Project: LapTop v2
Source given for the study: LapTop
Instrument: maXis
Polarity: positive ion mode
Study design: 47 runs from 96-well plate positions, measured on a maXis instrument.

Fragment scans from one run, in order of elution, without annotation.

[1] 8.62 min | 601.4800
mz,intensity
317.1729,100
318.1747,26
599.4383,9
226.9487,8
303.1568,7
235.0932,7
319.1812,7
345.2051,6
315.1500,5
219.0903,4
219.0570,4
319.2209,4
229.8932,4
268.1490,4
516.3693,4
517.3817,4
261.7949,4
472.3948,3

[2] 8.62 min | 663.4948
mz,intensity
495.2650,100
327.0742,85
661.4620,77
383.1389,56
439.2052,56
551.3287,50
496.2691,38
251.0446,37
552.3356,33
661.5023,30
440.2010,28
607.3995,24
660.4798,22
349.1625,22
405.2296,21
377.2304,20
608.3889,20
397.1700,19

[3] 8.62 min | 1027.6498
mz,intensity
365.1359,100
366.1422,45
685.4317,19
686.4399,10
362.2409,7
221.1171,7
226.9492,7
536.3098,7
1025.6447,7
377.2272,7
431.2521,7
243.0947,6
265.9677,6
367.2140,6
1024.9788,6
367.1441,6
985.2809,6
1023.7250,6

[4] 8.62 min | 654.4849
mz,intensity
401.2302,100
651.5134,42
652.5265,32
402.2347,32
652.4613,22
412.3550,17
411.3658,17
620.6417,16
652.4116,16
185.1324,15
314.2882,14
401.3381,13
652.6918,12
587.4390,11
340.2553,10
336.2447,9
458.8102,9
631.4498,9

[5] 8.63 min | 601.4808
mz,intensity
317.1722,100
318.1743,21
315.1550,7
599.4244,6
319.1793,6
347.2341,6
226.9560,6
129.9898,5
347.2062,5
346.2014,5
178.0912,5
343.1869,5
598.4624,5
291.1226,4
319.1913,4
469.3058,4
320.2000,4
375.2565,4

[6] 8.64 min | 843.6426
mz,intensity
841.5673,100
226.9527,67
841.6676,53
839.5700,42
841.7785,37
401.9296,36
265.9545,33
840.5895,30
499.3925,29
775.5765,29
842.0381,28
823.5400,28
831.0883,27
760.0134,26
178.9254,26
830.7787,26
773.5981,25
795.9250,24

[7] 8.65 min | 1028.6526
mz,intensity
365.1363,100
366.1390,18
685.4360,16
367.1353,13
158.9647,10
226.9535,9
1026.7063,9
365.1953,8
265.9722,8
717.4863,6
243.1156,6
454.7476,5
369.2624,5
688.4405,5
615.1851,5
393.2646,5
619.4341,5
338.2573,4

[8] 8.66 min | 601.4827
mz,intensity
317.1719,100
318.1747,22
319.1816,14
345.2089,6
347.2193,4
55.9613,3
375.2561,3
520.2899,3
599.4245,3
225.8407,3
463.2036,3
556.3981,3
271.1040,3
167.1093,3
173.1002,3
195.0631,3
226.9598,3
316.9236,2

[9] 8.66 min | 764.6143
mz,intensity
761.5513,100
761.4877,88
482.3093,85
483.3089,82
185.0468,67
761.8537,67
485.3041,67
762.5874,63
763.0084,63
487.2992,52
578.7152,50
348.2855,49
761.1598,48
377.0533,46
320.8547,45
692.4386,44
385.2332,42
631.4328,42

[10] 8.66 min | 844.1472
mz,intensity
841.5615,100
842.5669,99
840.5889,67
669.4822,43
822.8737,42
840.5538,40
430.9135,40
666.6143,39
589.3599,38
840.8709,38
111.1018,37
842.6375,37
819.8970,36
661.4183,35
243.1866,34
485.7699,34
841.8669,34
816.1864,34

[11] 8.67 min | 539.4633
mz,intensity
470.3378,100
537.4032,78
536.3980,66
197.9797,59
330.1791,55
184.8899,53
185.8944,53
253.1227,52
284.7549,52
537.3132,52
240.1694,49
471.3450,47
283.2803,46
246.2258,44
300.2036,44
329.2078,44
383.3464,44
455.7951,42

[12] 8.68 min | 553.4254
mz,intensity
313.1809,100
314.1844,28
263.2029,15
315.1779,10
485.3497,8
551.3877,8
550.5643,5
109.1486,5
550.6669,5
328.7606,5
142.9449,4
212.0744,4
247.2379,4
385.2059,4
231.2338,4
318.7814,4
496.4033,4
382.2765,4

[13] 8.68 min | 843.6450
mz,intensity
841.5839,100
841.8799,36
841.2812,32
819.8829,27
840.8560,25
553.3801,23
840.5586,21
645.4462,20
823.1959,20
830.5085,19
839.5978,19
265.9554,18
697.0197,18
107.0459,18
469.9129,18
832.2860,18
146.0932,17
601.4384,17

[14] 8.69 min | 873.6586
mz,intensity
871.6173,100
869.6224,72
844.0931,67
362.9238,63
870.6185,54
843.5825,49
871.0102,49
226.9482,49
870.7975,42
852.5428,39
869.5619,39
837.0654,37
401.9306,32
764.5833,32
837.5630,32
870.5771,32
871.8977,31
764.5452,29

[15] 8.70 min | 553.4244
mz,intensity
313.1819,100
314.1842,19
142.9381,10
298.3451,8
398.4799,8
217.0764,5
281.1998,5
485.3503,5
301.1804,5
337.1944,5
551.4673,5
276.2466,5
217.0442,5
263.2101,5
316.1886,5
550.4885,5
393.1272,5
239.8682,5

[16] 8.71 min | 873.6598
mz,intensity
871.6138,100
843.5851,74
844.1084,72
852.5433,55
870.5926,52
844.5953,51
226.9498,45
362.9317,37
469.9188,35
837.1085,33
294.9366,31
870.8996,31
601.4351,31
430.9125,28
853.5604,28
869.8201,27
605.8845,27
265.9613,26

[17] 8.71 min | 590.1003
mz,intensity
588.4166,100
587.4304,90
333.2027,86
588.4508,84
316.8962,80
319.1836,79
142.9361,77
588.1263,74
564.8655,72
587.6219,68
571.0786,65
354.0437,64
588.0347,63
263.1616,62
362.9367,62
463.3761,62
587.3876,62
157.0825,61

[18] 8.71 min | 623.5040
mz,intensity
621.4521,100
620.4587,41
621.6486,19
242.9424,14
619.4748,13
143.0951,12
260.2438,11
341.3590,11
158.9588,11
590.0714,11
327.1913,11
620.4005,10
620.5691,10
575.4875,10
213.1130,10
320.2539,10
211.0896,10
379.9134,10

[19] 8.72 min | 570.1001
mz,intensity
226.9476,100
567.4470,53
317.1689,43
330.2595,32
567.4091,32
158.9675,30
429.2857,30
301.1999,29
537.8782,29
159.1203,28
564.8655,27
567.8848,27
227.9682,27
287.1971,27
318.2180,24
329.2340,24
532.3580,22
132.9849,22

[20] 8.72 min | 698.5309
mz,intensity
226.9527,100
417.2221,54
669.4738,42
667.9363,37
362.9238,36
430.9187,33
695.5317,30
695.5026,28
695.4575,26
695.9714,25
696.9711,24
696.4793,23
265.9626,22
696.5351,21
678.4293,21
690.3828,20
385.4060,19
656.9119,19

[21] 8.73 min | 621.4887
mz,intensity
619.4541,100
211.0930,41
617.4359,16
434.3592,15
433.3456,15
353.3820,14
119.0855,14
588.1413,14
322.1645,14
88.0285,13
311.2894,13
363.2516,13
619.5721,13
123.1194,12
325.1912,12
442.2665,12
588.2474,12
255.2033,12

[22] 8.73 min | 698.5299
mz,intensity
226.9491,100
417.2248,91
696.5229,59
695.5150,57
445.2564,45
669.4709,42
158.9690,39
696.9515,37
430.9148,37
656.8259,34
695.4429,33
696.4677,32
668.4253,30
629.4380,30
695.9604,30
652.4249,29
682.1865,29
695.2331,29

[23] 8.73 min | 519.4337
mz,intensity
263.1621,100
264.1650,42
517.3790,19
309.2753,14
279.1663,13
159.9845,11
210.9386,11
133.1066,11
162.1423,11
164.9167,11
206.1123,11
121.0999,10
218.2266,10
226.0777,10
109.0597,9
135.1216,9
181.0950,9
249.1404,9

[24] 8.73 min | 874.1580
mz,intensity
871.6221,100
843.5952,67
872.5972,55
362.9211,51
226.9507,50
844.0901,44
870.6392,43
871.9232,39
849.5623,34
430.9107,33
870.9218,32
844.6034,31
817.0817,30
294.9427,30
853.2144,30
728.0253,28
872.4931,28
593.3419,27

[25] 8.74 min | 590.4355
mz,intensity
305.1776,100
587.4579,60
588.4162,47
226.9607,42
570.0507,41
263.1636,32
587.6447,32
277.1715,27
545.8172,27
587.4229,26
293.1831,25
233.1133,24
570.0822,24
335.2949,24
387.9089,24
434.3398,24
453.3463,24
588.8984,23

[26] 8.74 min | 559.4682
mz,intensity
275.1638,100
276.1646,26
261.1451,14
557.4444,14
273.1499,12
279.1663,10
557.4113,9
171.1077,9
485.3730,9
266.9172,8
277.1664,8
184.9014,8
95.1038,7
303.2043,7
173.1349,7
262.1549,7
318.2396,7
93.0710,7

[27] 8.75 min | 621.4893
mz,intensity
619.4580,100
211.0942,74
433.3426,42
317.1790,36
158.9623,35
164.9211,30
327.0331,30
618.4296,30
618.4849,30
363.2149,29
120.0844,28
139.1223,27
295.0824,25
133.1064,25
400.3359,24
591.4199,24
157.1049,23
213.0984,23

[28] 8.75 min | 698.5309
mz,intensity
226.9500,100
362.9301,62
417.2231,56
695.5176,53
445.2569,47
694.5074,46
430.9174,43
615.4673,39
695.0060,38
445.2889,36
415.2214,35
693.8803,35
695.1505,35
696.4725,35
554.8715,33
696.8245,33
243.1749,32
645.4185,32

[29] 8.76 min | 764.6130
mz,intensity
761.5280,100
485.2789,89
761.1573,86
482.3055,85
353.1948,76
674.7530,74
698.9774,73
762.5427,72
715.8002,71
727.4881,69
725.7085,67
746.1699,66
226.9482,65
762.2365,65
483.3287,63
762.8649,63
138.0895,62
704.9929,62

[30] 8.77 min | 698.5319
mz,intensity
226.9517,100
695.5081,68
430.9149,60
668.1823,52
696.5376,52
311.2961,44
415.2171,40
661.9498,40
417.2204,39
443.2440,39
158.9649,37
694.4845,37
696.1848,37
696.9639,37
696.6348,35
695.6920,34
287.1901,33
674.3752,33

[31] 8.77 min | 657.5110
mz,intensity
401.2312,100
402.2343,21
403.2386,8
653.7666,6
358.2562,6
375.2135,6
361.2373,5
377.2234,5
399.2142,4
404.2489,4
655.1795,4
301.1731,4
620.5784,4
605.0719,4
185.1391,4
323.2355,4
351.2538,4
655.4572,4

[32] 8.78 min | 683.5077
mz,intensity
401.2303,100
681.5253,41
226.9530,36
681.4710,27
680.4410,26
668.1669,21
398.2017,19
650.9615,17
269.0963,17
429.2678,17
399.2022,16
233.1158,16
329.1976,16
545.4219,16
574.4838,16
646.4387,16
660.5094,16
664.4330,16

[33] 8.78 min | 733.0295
mz,intensity
698.4867,100
699.4882,81
731.4902,79
698.9892,67
729.5188,42
730.5326,31
730.5138,28
697.4842,23
158.9713,17
226.9514,16
700.4993,15
718.4778,15
730.1324,13
730.5510,13
699.9817,12
571.4153,12
265.9598,12
713.4761,11

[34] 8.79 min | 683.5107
mz,intensity
401.2291,100
681.5320,60
402.2393,36
429.2719,27
660.4637,24
403.2392,21
681.4575,20
267.1223,18
680.6543,18
660.4179,17
680.4958,17
173.1582,16
681.4067,16
668.1639,16
365.1448,14
635.4139,14
404.2466,13
679.6845,13

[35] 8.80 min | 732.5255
mz,intensity
698.4876,100
698.9907,69
699.4901,40
729.5305,26
730.5251,23
699.9946,18
729.4822,13
698.4238,10
362.9232,9
730.8099,8
226.9547,7
158.9679,7
661.4498,7
616.3110,7
663.6772,6
205.0620,6
721.0551,6
135.0082,6

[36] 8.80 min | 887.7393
mz,intensity
226.9521,100
885.6313,80
129.9881,73
885.2266,65
630.4093,59
585.3275,57
885.8860,57
632.4207,55
631.3937,51
601.3384,50
838.2248,50
583.4239,50
575.4077,49
884.6403,49
617.3976,48
769.5723,48
633.3996,46
399.2145,45

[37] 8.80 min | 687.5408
mz,intensity
685.4389,100
685.5052,67
684.4711,52
683.9654,46
401.2310,42
402.2328,40
403.2413,37
173.1546,21
431.2718,16
405.2433,16
561.3921,15
377.2319,14
345.2040,14
669.4376,14
683.4846,13
668.4424,13
443.3623,13
185.1393,12

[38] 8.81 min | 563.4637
mz,intensity
226.9496,100
158.9657,84
279.1602,69
294.9867,59
561.4574,56
561.4086,55
350.2336,52
283.1673,50
282.3046,46
352.2125,45
457.3344,45
169.0613,44
329.2339,43
224.1173,40
271.0883,37
536.3203,37
560.5178,37
561.6041,37

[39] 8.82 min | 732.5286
mz,intensity
698.4866,100
698.9855,80
699.4893,48
729.5248,23
699.9960,22
362.9213,16
226.9525,15
730.5300,13
732.5312,13
715.4739,10
728.5056,10
730.6920,9
716.7321,9
473.2859,8
712.6895,8
717.7222,8
697.4663,8
283.9705,7

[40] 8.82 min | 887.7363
mz,intensity
885.6507,100
885.6288,77
226.9507,49
632.4393,47
883.6461,45
885.9233,43
883.5630,41
164.9180,41
631.4136,41
630.4045,40
627.3892,39
821.6172,39
884.7081,38
265.9556,38
866.2504,37
617.3976,36
459.2838,35
635.4329,35

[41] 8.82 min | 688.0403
mz,intensity
401.2286,100
685.4349,81
685.5029,76
686.5004,66
686.4404,55
429.2664,43
684.4658,42
173.1528,37
226.9515,36
431.2851,36
617.4075,34
402.2289,33
185.1363,28
214.1589,27
683.9691,26
685.9839,23
265.0969,23
405.2256,22

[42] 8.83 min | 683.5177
mz,intensity
401.2274,100
681.5232,42
681.4617,42
681.5094,41
681.9372,37
226.9477,37
164.9189,32
660.4525,31
617.4208,31
663.7222,30
173.1609,29
272.2015,26
646.6656,25
670.1621,25
185.1254,24
668.4274,24
402.2364,23
642.4197,22

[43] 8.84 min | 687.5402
mz,intensity
685.4379,100
684.4603,73
685.5003,66
684.9510,48
173.1545,45
401.2278,43
485.3636,36
403.2479,33
667.9547,32
214.1542,31
683.9582,29
185.1297,27
115.1102,27
231.1970,25
402.2306,24
233.1716,23
429.2822,21
685.8347,21

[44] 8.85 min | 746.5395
mz,intensity
743.5659,100
744.5627,66
744.0516,19
744.1766,19
709.3839,19
744.8460,13
744.9768,12
265.9627,12
742.5368,11
487.2863,11
742.9953,11
459.2615,10
733.2684,10
743.6536,10
744.6862,9
732.6967,9
743.4300,9
699.4417,9

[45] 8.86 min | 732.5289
mz,intensity
698.4873,100
698.9875,67
699.4888,30
699.9970,15
729.5225,11
730.5280,7
732.5191,6
226.9533,6
695.4518,5
700.5068,5
715.4539,5
730.1359,5
531.3526,5
700.4922,5
158.9620,5
362.9297,5
720.9684,4
730.8537,4

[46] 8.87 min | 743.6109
mz,intensity
485.2843,100
226.9505,37
265.9704,35
486.2967,28
487.3229,28
158.9652,27
741.5375,26
698.9908,24
429.2863,22
719.9703,19
716.8212,19
147.1166,18
732.4725,18
444.3251,18
334.9771,17
475.3127,16
547.3870,16
717.4806,16

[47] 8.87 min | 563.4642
mz,intensity
158.9660,100
226.9489,70
560.4976,69
561.4144,58
186.8991,57
159.9690,51
226.9869,49
90.9761,47
375.1986,47
207.1199,46
238.1890,45
276.1766,45
320.2141,45
306.2289,45
207.7729,44
429.2889,42
277.9739,40
409.8687,40

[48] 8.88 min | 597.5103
mz,intensity
226.9516,100
595.4385,63
317.1744,61
595.4764,58
217.0789,50
203.0703,49
554.4208,49
397.1940,46
137.0978,44
151.1429,41
313.2050,41
443.3486,40
507.3805,40
254.8818,39
529.4291,38
158.9641,37
330.2480,37
196.0644,35

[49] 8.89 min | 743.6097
mz,intensity
485.2876,100
129.9865,59
741.5371,59
226.9504,50
487.3267,38
486.2914,36
445.2632,33
487.2551,33
741.8134,30
690.9599,28
223.1031,26
461.2607,25
690.4316,25
438.2932,25
717.4705,25
641.8810,24
714.4482,24
686.1588,24

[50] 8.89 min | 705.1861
mz,intensity
703.5092,100
226.9515,78
701.5027,68
702.5009,65
362.9279,40
365.1355,40
265.9587,29
430.9487,24
702.8102,23
702.1335,23
158.9613,22
419.2426,21
702.0134,21
401.9284,21
430.9161,18
417.2183,17
418.2566,17
571.4564,17

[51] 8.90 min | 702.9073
mz,intensity
699.4904,100
698.9882,98
699.9909,30
700.4929,25
226.9521,16
698.4808,13
700.5492,9
417.2256,5
430.9182,4
700.6823,4
419.2388,4
294.9341,3
365.1365,3
684.6912,3
699.2306,3
700.9887,3
636.4845,3
699.6530,3

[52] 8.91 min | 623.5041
mz,intensity
211.0945,100
395.3746,21
620.4541,13
159.1177,13
157.0998,12
621.4680,12
620.4619,10
621.5089,10
396.3680,9
619.4744,9
157.1166,8
216.9228,8
241.1952,8
161.1282,8
485.3722,8
145.0995,7
149.1329,7
160.1176,7

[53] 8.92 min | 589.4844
mz,intensity
305.1755,100
587.4119,42
306.1741,22
334.2065,16
437.2783,16
109.0782,15
385.1599,13
131.0824,13
287.1700,13
430.2418,12
587.5258,12
304.1623,12
306.2085,12
319.1763,12
363.2434,12
277.1527,12
297.1971,11
217.0880,11

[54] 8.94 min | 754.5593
mz,intensity
751.5507,100
365.1433,99
712.3762,85
709.3752,76
752.5421,73
752.5683,69
751.4747,66
362.9212,60
731.8168,59
733.9432,57
89.9586,56
711.3995,56
685.4456,55
752.2261,55
415.2815,55
752.8109,55
559.3157,54
430.9184,53

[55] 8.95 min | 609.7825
mz,intensity
607.4865,100
226.9559,48
590.7278,36
158.9628,30
411.3519,30
608.0741,25
332.2171,23
606.4722,23
580.4157,23
607.6868,21
129.9863,20
233.0582,20
258.0763,20
52.9012,20
591.0614,19
590.0756,19
267.1701,18
607.2800,18

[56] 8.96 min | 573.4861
mz,intensity
261.1465,100
411.3593,43
571.3817,24
571.4271,18
311.2430,17
109.1013,14
157.1022,14
247.7856,14
298.7689,13
418.3261,12
345.2066,12
570.3807,12
411.4283,11
436.7914,11
503.2816,11
158.1082,11
411.3982,11
217.1024,11

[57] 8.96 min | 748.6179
mz,intensity
745.5701,100
744.5723,57
709.3802,40
744.4926,36
744.4206,33
226.9498,32
746.5421,29
205.0892,28
226.9870,27
140.0825,27
461.2460,26
711.3871,26
489.2819,25
471.2665,25
170.0943,24
401.9468,24
730.6817,24
731.9777,24

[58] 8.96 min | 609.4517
mz,intensity
607.4828,100
265.9594,37
606.4575,34
226.9631,34
589.4088,31
200.9474,31
365.1350,24
571.3437,21
313.2846,20
578.3763,20
293.1755,19
329.1721,19
590.0511,19
590.7372,19
236.9968,18
244.1647,18
555.4000,18
607.9184,18

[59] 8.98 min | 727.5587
mz,intensity
685.4347,100
593.4534,62
725.5372,60
686.4333,55
725.5794,46
724.7892,46
724.0043,42
725.4997,42
698.4805,41
725.7932,39
702.4854,37
262.2547,37
724.2823,34
691.4839,32
704.8019,32
661.4982,31
345.1902,31
446.2557,30

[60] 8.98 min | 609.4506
mz,intensity
607.4855,100
265.9640,48
216.9208,39
607.6473,33
379.1458,30
266.9653,29
606.4690,29
607.9454,27
531.8710,27
575.3865,27
453.2351,26
558.5258,26
590.7277,26
589.5055,25
181.9546,25
301.1109,25
315.1565,25
337.0515,24
